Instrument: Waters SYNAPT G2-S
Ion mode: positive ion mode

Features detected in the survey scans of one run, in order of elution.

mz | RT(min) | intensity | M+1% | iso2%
193.098 | 1.55 | 5.8e2 | - | -
127.086 | 1.55 | 5.3e2 | - | -
244.154 | 1.55 | 5.1e2 | - | -
551.630 | 1.55 | 4.8e2 | - | -
836.234 | 1.55 | 4.5e2 | - | -
223.144 | 1.55 | 4.4e2 | - | -
200.128 | 1.55 | 4.4e2 | - | -
362.368 | 1.57 | 1.4e3 | - | -
287.146 | 1.57 | 1.2e3 | - | -
132.102 | 1.57 | 1.1e3 | - | -
148.112 | 1.59 | 7.1e2 | - | -
208.169 | 1.59 | 7.1e2 | - | -
835.232 | 1.59 | 5.0e2 | - | -
151.076 | 1.59 | 4.8e2 | - | -
191.119 | 1.59 | 4.3e2 | - | -
200.164 | 1.60 | 9.5e2 | - | -
170.117 | 1.60 | 7.2e2 | - | -
174.091 | 1.60 | 5.9e2 | - | -
291.044 | 1.60 | 5.3e2 | - | -
147.092 | 1.62 | 1.0e3 | - | -
487.505 | 1.62 | 6.4e2 | - | -
246.049 | 1.62 | 5.2e2 | - | -
137.107 | 1.65 | 1.2e3 | - | -
459.474 | 1.65 | 8.8e2 | - | -
175.123 | 1.65 | 6.6e2 | - | -
283.110 | 1.65 | 6.0e2 | - | -
536.163 | 1.67 | 8.4e2 | - | -
212.033 | 1.67 | 4.6e2 | - | -
239.107 | 1.68 | 4.8e2 | - | -
289.047 | 1.72 | 1.0e3 | - | -
228.126 | 1.72 | 5.2e2 | - | -
143.089 | 1.73 | 5.6e2 | - | -
305.089 | 1.73 | 4.4e2 | - | -
126.091 | 1.75 | 8.9e2 | - | -
152.022 | 1.75 | 8.6e2 | - | -
232.153 | 1.75 | 3.9e2 | - | -
184.133 | 1.77 | 8.8e2 | - | -
293.029 | 1.77 | 5.0e2 | - | -
309.003 | 1.77 | 4.2e2 | - | -
291.047 | 1.79 | 5.5e2 | - | -
372.238 | 1.79 | 5.4e2 | - | -
536.170 | 1.79 | 4.8e2 | - | -
228.128 | 1.80 | 5.7e2 | - | -
152.107 | 1.84 | 1.4e3 | - | -
185.067 | 1.84 | 7.1e2 | - | -
324.060 | 1.84 | 6.5e2 | - | -
178.133 | 1.84 | 5.5e2 | - | -
224.017 | 1.84 | 5.3e2 | - | -
210.185 | 1.85 | 1.3e3 | 12 | -
180.150 | 1.85 | 1.2e3 | - | -
167.070 | 1.85 | 8.0e2 | - | -
164.107 | 1.85 | 7.8e2 | - | -
137.064 | 1.85 | 5.6e2 | - | -
212.035 | 1.85 | 4.8e2 | - | -
524.371 | 1.85 | 4.2e2 | - | -
149.071 | 1.87 | 1.9e3 | - | -
193.133 | 1.87 | 1.8e3 | 15 | -
159.091 | 1.87 | 6.1e2 | - | -
489.104 | 1.87 | 5.3e2 | - | -
350.086 | 1.87 | 5.2e2 | - | -
181.133 | 1.89 | 1.1e3 | - | -
151.075 | 1.89 | 5.7e2 | - | -
188.074 | 1.92 | 1.9e3 | - | -
115.062 | 1.92 | 9.9e2 | - | -
520.337 | 1.92 | 6.7e2 | - | -
203.118 | 1.92 | 5.9e2 | - | -
297.123 | 1.92 | 5.8e2 | - | -
133.076 | 1.92 | 4.5e2 | - | -
119.061 | 1.92 | 4.4e2 | - | -
121.076 | 1.93 | 8.2e2 | - | -
206.045 | 1.95 | 1.7e3 | 10 | -
384.274 | 1.95 | 1.1e3 | 36 | -
139.123 | 1.95 | 6.3e2 | - | -
496.338 | 1.97 | 8.1e2 | - | -
224.029 | 1.97 | 6.8e2 | - | -
331.071 | 1.97 | 6.5e2 | - | -
392.191 | 1.97 | 5.7e2 | - | -
136.048 | 1.99 | 1.6e3 | - | -
128.107 | 2.00 | 1.1e3 | - | -
169.133 | 2.00 | 8.6e2 | - | -
141.102 | 2.00 | 6.4e2 | - | -
479.070 | 2.02 | 1.3e3 | - | -
124.075 | 2.02 | 1.3e3 | - | -
495.044 | 2.02 | 1.2e3 | 31 | -
115.087 | 2.02 | 7.8e2 | - | -
463.096 | 2.02 | 5.7e2 | - | -
550.626 | 2.04 | 7.8e2 | - | -
240.003 | 2.04 | 6.1e2 | - | -
256.153 | 2.04 | 4.5e2 | - | -
158.129 | 2.05 | 4.0e2 | - | -
152.107 | 2.07 | 1.6e3 | - | -
269.079 | 2.07 | 1.1e3 | - | -
371.166 | 2.07 | 8.8e2 | - | -
293.075 | 2.07 | 6.7e2 | - | -
255.978 | 2.07 | 5.7e2 | - | -
218.011 | 2.07 | 5.0e2 | - | -
127.071 | 2.07 | 4.6e2 | - | -
762.220 | 2.07 | 3.9e2 | - | -
167.118 | 2.09 | 1.5e3 | - | -
252.159 | 2.09 | 1.1e3 | - | -
489.101 | 2.09 | 8.5e2 | - | -
182.081 | 2.09 | 8.0e2 | - | -
482.359 | 2.09 | 7.5e2 | - | -
397.070 | 2.09 | 6.8e2 | - | -
372.237 | 2.09 | 6.5e2 | - | -
100.112 | 2.09 | 6.0e2 | - | -
464.095 | 2.09 | 5.9e2 | - | -
210.087 | 2.09 | 4.8e2 | - | -
301.125 | 2.09 | 4.6e2 | - | -
235.133 | 2.09 | 4.4e2 | - | -
299.054 | 2.09 | 4.1e2 | - | -
226.180 | 2.09 | 4.0e2 | - | -
336.070 | 2.11 | 1.6e3 | - | -
154.072 | 2.11 | 1.3e3 | - | -
278.135 | 2.11 | 1.1e3 | - | -
320.096 | 2.11 | 1.0e3 | - | -
280.092 | 2.11 | 1.0e3 | - | -
128.082 | 2.11 | 8.7e2 | - | -
138.091 | 2.11 | 8.6e2 | - | -
249.068 | 2.11 | 8.4e2 | - | -
519.112 | 2.11 | 8.1e2 | - | -
515.207 | 2.11 | 7.3e2 | - | -
151.058 | 2.11 | 6.2e2 | - | -
145.134 | 2.11 | 6.0e2 | - | -
253.155 | 2.11 | 5.8e2 | - | -
427.173 | 2.11 | 5.1e2 | - | -
330.227 | 2.11 | 4.5e2 | - | -
309.048 | 2.11 | 4.5e2 | - | -
165.056 | 2.11 | 4.3e2 | - | -
294.111 | 2.11 | 4.3e2 | - | -
126.077 | 2.11 | 4.2e2 | - | -
168.067 | 2.11 | 4.0e2 | - | -
238.105 | 2.12 | 1.9e3 | - | -
227.139 | 2.12 | 1.8e3 | - | -
278.137 | 2.12 | 8.7e2 | - | -
270.094 | 2.12 | 8.6e2 | - | -
256.117 | 2.12 | 8.6e2 | - | -
218.138 | 2.12 | 7.2e2 | - | -
244.106 | 2.12 | 7.1e2 | - | -
240.123 | 2.12 | 6.2e2 | - | -
519.109 | 2.12 | 6.1e2 | - | -
242.114 | 2.12 | 6.1e2 | - | -
228.124 | 2.12 | 5.0e2 | - | -
387.104 | 2.12 | 4.6e2 | - | -
122.060 | 2.12 | 4.2e2 | - | -
293.150 | 2.12 | 4.1e2 | - | -
425.156 | 2.12 | 4.1e2 | - | -
334.112 | 2.12 | 4.0e2 | - | -
252.120 | 2.14 | 2.0e3 | - | -
313.031 | 2.14 | 1.6e3 | 18 | -
134.060 | 2.14 | 1.4e3 | - | -
187.122 | 2.14 | 1.3e3 | - | -
246.133 | 2.14 | 1.1e3 | - | -
248.126 | 2.14 | 9.7e2 | - | -
216.101 | 2.14 | 9.6e2 | - | -
362.369 | 2.14 | 9.6e2 | - | -
313.070 | 2.14 | 9.4e2 | - | -
209.103 | 2.14 | 8.4e2 | - | -
123.092 | 2.14 | 7.7e2 | - | -
271.048 | 2.14 | 6.3e2 | - | -
135.030 | 2.14 | 6.1e2 | - | -
202.047 | 2.14 | 5.9e2 | - | -
268.095 | 2.14 | 5.9e2 | - | -
272.093 | 2.14 | 5.6e2 | - | -
248.088 | 2.14 | 5.2e2 | - | -
395.203 | 2.14 | 4.9e2 | - | -
242.103 | 2.14 | 4.7e2 | - | -
262.165 | 2.14 | 4.1e2 | - | -
284.112 | 2.14 | 4.0e2 | - | -
190.122 | 2.16 | 2.2e3 | 20 | -
135.092 | 2.16 | 1.9e3 | - | -
190.062 | 2.16 | 1.5e3 | - | -
266.137 | 2.16 | 1.4e3 | - | -
149.060 | 2.16 | 1.4e3 | - | -
317.214 | 2.16 | 1.3e3 | - | -
264.121 | 2.16 | 1.3e3 | - | -
167.056 | 2.16 | 1.3e3 | - | -
326.072 | 2.16 | 1.2e3 | - | -
612.181 | 2.16 | 1.2e3 | - | -
319.126 | 2.16 | 1.0e3 | - | -
261.097 | 2.16 | 9.0e2 | - | -
239.106 | 2.16 | 8.7e2 | - | -
275.052 | 2.16 | 8.6e2 | - | -
399.127 | 2.16 | 8.0e2 | - | -
248.064 | 2.16 | 7.5e2 | - | -
248.092 | 2.16 | 7.4e2 | - | -
415.100 | 2.16 | 7.1e2 | - | -
229.118 | 2.16 | 6.6e2 | - | -
106.065 | 2.16 | 6.5e2 | - | -
310.161 | 2.16 | 6.3e2 | - | -
312.130 | 2.16 | 6.3e2 | - | -
445.110 | 2.16 | 6.2e2 | - | -
194.118 | 2.16 | 6.2e2 | - | -
326.037 | 2.16 | 5.9e2 | - | -
267.079 | 2.16 | 5.3e2 | - | -
222.085 | 2.16 | 5.0e2 | - | -
203.111 | 2.16 | 4.8e2 | - | -
241.143 | 2.16 | 4.7e2 | - | -
229.095 | 2.16 | 4.4e2 | - | -
235.107 | 2.16 | 4.2e2 | - | -
236.091 | 2.16 | 4.1e2 | - | -
286.069 | 2.16 | 4.0e2 | - | -
176.107 | 2.16 | 4.0e2 | - | -
226.082 | 2.19 | 2.3e3 | - | -
162.055 | 2.19 | 2.0e3 | - | -
185.071 | 2.19 | 1.9e3 | - | -
301.212 | 2.19 | 1.5e3 | - | -
215.103 | 2.19 | 1.3e3 | - | -
308.104 | 2.19 | 1.2e3 | - | -
291.084 | 2.19 | 1.1e3 | - | -
122.024 | 2.19 | 1.1e3 | - | -
255.074 | 2.19 | 1.1e3 | - | -
283.128 | 2.19 | 1.1e3 | - | -
209.092 | 2.19 | 1.0e3 | - | -
205.097 | 2.19 | 9.4e2 | - | -
246.022 | 2.19 | 9.0e2 | - | -
212.091 | 2.19 | 8.9e2 | - | -
374.253 | 2.19 | 8.8e2 | - | -
163.042 | 2.19 | 7.7e2 | - | -
289.122 | 2.19 | 7.4e2 | - | -
149.096 | 2.19 | 7.1e2 | - | -
198.112 | 2.19 | 6.4e2 | - | -
181.072 | 2.19 | 6.3e2 | - | -
282.110 | 2.19 | 6.0e2 | - | -
350.123 | 2.19 | 6.0e2 | - | -
148.075 | 2.19 | 5.9e2 | - | -
105.070 | 2.19 | 5.6e2 | - | -
230.080 | 2.19 | 5.5e2 | - | -
223.144 | 2.19 | 5.5e2 | - | -
487.063 | 2.19 | 5.5e2 | - | -
310.145 | 2.19 | 5.5e2 | - | -
409.182 | 2.19 | 5.5e2 | - | -
140.070 | 2.19 | 5.2e2 | - | -
197.129 | 2.19 | 5.1e2 | - | -
202.097 | 2.19 | 5.0e2 | - | -
267.135 | 2.19 | 5.0e2 | - | -
326.196 | 2.19 | 5.0e2 | - | -
196.133 | 2.19 | 4.8e2 | - | -
254.079 | 2.19 | 4.8e2 | - | -
407.167 | 2.19 | 4.8e2 | - | -
221.128 | 2.19 | 4.8e2 | - | -
222.112 | 2.19 | 4.5e2 | - | -
283.165 | 2.19 | 4.5e2 | - | -
164.071 | 2.19 | 4.5e2 | - | -
175.087 | 2.19 | 4.4e2 | - | -
125.096 | 2.19 | 4.3e2 | - | -
203.034 | 2.19 | 4.0e2 | - | -
171.114 | 2.19 | 4.0e2 | - | -
271.092 | 2.20 | 2.1e3 | - | -
233.092 | 2.20 | 1.7e3 | - | -
242.139 | 2.20 | 1.4e3 | - | -
125.107 | 2.20 | 1.3e3 | - | -
120.044 | 2.20 | 1.2e3 | - | -
123.044 | 2.20 | 1.2e3 | - | -
151.086 | 2.20 | 8.4e2 | - | -
687.196 | 2.20 | 7.5e2 | - | -
167.107 | 2.20 | 7.4e2 | - | -
121.039 | 2.20 | 6.5e2 | - | -
128.071 | 2.20 | 6.4e2 | - | -
165.066 | 2.20 | 6.3e2 | - | -
250.142 | 2.20 | 6.2e2 | - | -
265.155 | 2.20 | 5.7e2 | - | -
181.053 | 2.20 | 5.4e2 | - | -
133.076 | 2.20 | 5.4e2 | - | -
134.027 | 2.20 | 5.0e2 | - | -
228.063 | 2.20 | 4.9e2 | - | -
133.032 | 2.20 | 4.7e2 | - | -
168.102 | 2.20 | 4.5e2 | - | -
211.072 | 2.20 | 4.5e2 | - | -
209.153 | 2.20 | 4.4e2 | - | -
281.149 | 2.20 | 4.3e2 | - | -
208.072 | 2.22 | 1.2e3 | - | -
208.096 | 2.22 | 1.1e3 | - | -
200.091 | 2.22 | 9.7e2 | - | -
298.114 | 2.22 | 9.2e2 | - | -
224.128 | 2.22 | 9.1e2 | - | -
283.111 | 2.22 | 7.8e2 | - | -
185.128 | 2.22 | 7.1e2 | - | -
112.076 | 2.22 | 6.9e2 | - | -
164.107 | 2.22 | 6.9e2 | - | -
169.098 | 2.22 | 4.9e2 | - | -
230.102 | 2.22 | 4.5e2 | - | -
115.053 | 2.22 | 4.3e2 | - | -
285.111 | 2.22 | 4.1e2 | - | -
216.123 | 2.24 | 1.2e3 | - | -
202.107 | 2.24 | 1.1e3 | - | -
194.081 | 2.24 | 9.5e2 | - | -
147.055 | 2.24 | 8.4e2 | - | -
184.097 | 2.24 | 8.1e2 | - | -
197.093 | 2.24 | 6.1e2 | - | -
309.109 | 2.24 | 5.9e2 | - | -
187.108 | 2.24 | 5.7e2 | - | -
243.086 | 2.24 | 5.5e2 | - | -
162.091 | 2.24 | 5.1e2 | - | -
368.165 | 2.24 | 4.7e2 | - | -
163.086 | 2.24 | 4.4e2 | - | -
255.100 | 2.24 | 4.3e2 | - | -
223.095 | 2.24 | 4.2e2 | - | -
253.120 | 2.24 | 4.0e2 | - | -
419.133 | 2.25 | 1.0e3 | - | -
449.107 | 2.25 | 9.9e2 | - | -
133.064 | 2.25 | 9.1e2 | - | -
191.082 | 2.25 | 8.9e2 | - | -
174.091 | 2.25 | 7.9e2 | - | -
365.102 | 2.25 | 5.4e2 | - | -
335.099 | 2.25 | 5.1e2 | - | -
147.117 | 2.25 | 4.6e2 | - | -
398.288 | 2.25 | 4.2e2 | - | -
376.056 | 2.25 | 3.9e2 | - | -
187.181 | 2.27 | 8.7e2 | - | -
188.091 | 2.27 | 7.0e2 | - | -
197.007 | 2.27 | 6.8e2 | - | -
259.097 | 2.27 | 6.3e2 | - | -
181.089 | 2.27 | 6.3e2 | - | -
258.097 | 2.27 | 6.0e2 | - | -
287.145 | 2.27 | 5.4e2 | - | -
214.107 | 2.27 | 5.3e2 | - | -
110.035 | 2.27 | 4.7e2 | - | -
128.028 | 2.27 | 4.5e2 | - | -
163.058 | 2.27 | 4.3e2 | - | -
257.095 | 2.29 | 1.2e3 | - | -
244.154 | 2.29 | 1.1e3 | - | -
181.033 | 2.29 | 9.0e2 | - | -
123.117 | 2.29 | 8.3e2 | - | -
186.058 | 2.29 | 7.5e2 | - | -
116.107 | 2.29 | 7.5e2 | - | -
272.096 | 2.29 | 6.5e2 | - | -
267.101 | 2.29 | 6.5e2 | - | -
221.082 | 2.29 | 5.8e2 | - | -
115.075 | 2.29 | 5.5e2 | - | -
275.078 | 2.29 | 5.4e2 | - | -
181.061 | 2.31 | 1.8e3 | - | -
301.139 | 2.31 | 1.4e3 | - | -
113.023 | 2.31 | 1.3e3 | - | -
226.038 | 2.31 | 1.2e3 | - | -
268.300 | 2.31 | 8.3e2 | - | -
208.063 | 2.31 | 7.8e2 | - | -
178.025 | 2.31 | 6.5e2 | - | -
136.039 | 2.31 | 5.8e2 | - | -
206.117 | 2.31 | 5.7e2 | - | -
384.116 | 2.31 | 5.6e2 | - | -
314.092 | 2.31 | 5.6e2 | - | -
227.148 | 2.31 | 4.5e2 | - | -
298.147 | 2.31 | 4.4e2 | - | -
232.154 | 2.32 | 1.5e3 | - | -
109.101 | 2.32 | 8.9e2 | - | -
355.047 | 2.32 | 8.7e2 | - | -
142.122 | 2.32 | 6.1e2 | - | -
269.083 | 2.32 | 5.6e2 | - | -
190.144 | 2.32 | 5.0e2 | - | -
168.066 | 2.32 | 5.0e2 | - | -
196.097 | 2.32 | 4.9e2 | - | -
131.086 | 2.32 | 4.7e2 | - | -
154.086 | 2.32 | 4.5e2 | - | -
136.076 | 2.34 | 9.4e2 | - | -
195.076 | 2.34 | 5.5e2 | - | -
364.125 | 2.34 | 5.5e2 | - | -
160.042 | 2.34 | 5.1e2 | - | -
513.091 | 2.34 | 5.1e2 | - | -
299.160 | 2.34 | 4.0e2 | - | -
760.218 | 2.36 | 2.2e3 | - | -
410.180 | 2.36 | 2.1e3 | 26 | -
611.183 | 2.36 | 1.6e3 | - | -
835.236 | 2.36 | 1.1e3 | - | -
204.068 | 2.36 | 7.7e2 | - | -
178.087 | 2.36 | 6.8e2 | - | -
209.128 | 2.36 | 6.8e2 | - | -
134.070 | 2.36 | 5.7e2 | - | -
394.149 | 2.36 | 4.9e2 | - | -
229.101 | 2.36 | 4.4e2 | - | -
206.081 | 2.37 | 1.7e3 | - | -
257.031 | 2.37 | 7.5e2 | - | -
209.102 | 2.37 | 6.8e2 | - | -
160.054 | 2.39 | 4.3e2 | - | -
223.108 | 2.39 | 4.0e2 | - | -
218.138 | 2.41 | 1.2e3 | - | -
613.182 | 2.41 | 5.7e2 | - | -
274.079 | 2.41 | 4.6e2 | - | -
800.739 | 2.41 | 4.2e2 | - | -
424.196 | 2.41 | 3.9e2 | - | -
137.071 | 2.43 | 8.4e2 | - | -
186.076 | 2.43 | 7.7e2 | - | -
834.227 | 2.43 | 7.3e2 | - | -
173.117 | 2.43 | 5.5e2 | - | -
283.074 | 2.43 | 5.0e2 | - | -
147.092 | 2.43 | 4.8e2 | - | -
791.226 | 2.45 | 1.3e3 | 50 | -
687.201 | 2.45 | 1.0e3 | - | -
800.240 | 2.45 | 9.2e2 | - | -
183.069 | 2.45 | 4.0e2 | - | -
282.134 | 2.47 | 9.8e2 | - | -
179.117 | 2.47 | 9.7e2 | - | -
355.041 | 2.47 | 6.0e2 | - | -
190.108 | 2.47 | 5.3e2 | - | -
146.081 | 2.47 | 4.9e2 | - | -
250.144 | 2.47 | 4.0e2 | - | -
288.180 | 2.47 | 4.0e2 | - | -
125.071 | 2.49 | 7.6e2 | - | -
634.183 | 2.49 | 7.5e2 | - | -
111.092 | 2.49 | 5.4e2 | - | -
